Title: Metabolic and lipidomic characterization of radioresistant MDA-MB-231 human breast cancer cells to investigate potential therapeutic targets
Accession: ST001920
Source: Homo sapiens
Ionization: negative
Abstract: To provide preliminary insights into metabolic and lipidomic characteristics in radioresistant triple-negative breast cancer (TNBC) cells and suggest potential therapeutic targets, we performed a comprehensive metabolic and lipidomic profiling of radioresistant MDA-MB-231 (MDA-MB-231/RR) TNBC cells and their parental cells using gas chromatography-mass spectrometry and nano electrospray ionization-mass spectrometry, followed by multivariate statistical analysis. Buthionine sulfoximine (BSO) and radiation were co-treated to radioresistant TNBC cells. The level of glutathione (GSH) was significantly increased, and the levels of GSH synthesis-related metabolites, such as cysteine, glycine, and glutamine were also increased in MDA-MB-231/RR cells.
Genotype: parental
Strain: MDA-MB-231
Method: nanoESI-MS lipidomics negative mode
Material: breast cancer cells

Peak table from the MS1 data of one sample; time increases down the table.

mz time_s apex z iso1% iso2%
552.2 108 3.4e3 - - -
581.1 108 3.0e3 - - -
1063.9 108 2.4e3 - - -
639.3 108 2.2e3 - - -
649.0 108 2.2e3 - - -
536.5 108 5.0e3 - - -
510.7 108 3.4e3 - - -
596.9 108 3.1e3 - - -
805.7 108 3.0e3 - - -
649.3 108 2.3e3 - - -
635.0 108 2.3e3 - - -
548.4 108 2.1e3 - - -
785.2 108 4.7e3 - - -
844.5 108 2.4e3 - - -
865.7 108 2.3e3 - - -
549.5 108 2.2e3 - - -
616.0 108 4.8e3 - - -
509.8 108 2.3e3 - - -
911.7 108 2.3e3 - - -
601.0 108 2.3e3 - - -
595.2 109 5.1e3 - - -
612.2 109 5.0e3 - - -
607.2 109 4.1e3 - - -
538.5 109 3.9e3 - - -
862.6 109 2.3e3 - - -
833.5 109 3.1e3 - - -
722.5 109 2.6e3 - - -
551.4 109 2.5e3 - - -
1067.4 109 2.4e3 1 104 -
819.8 109 2.2e3 - - -
790.5 109 4.2e3 - - -
634.1 109 2.7e3 - - -
750.5 109 2.5e3 - - -
507.1 109 2.2e3 - - -
718.6 109 4.1e3 - - -
611.8 109 3.8e3 - - -
836.5 109 3.8e3 - - -
606.1 109 2.9e3 - - -
626.3 109 2.7e3 - - -
773.6 109 2.2e3 - - -
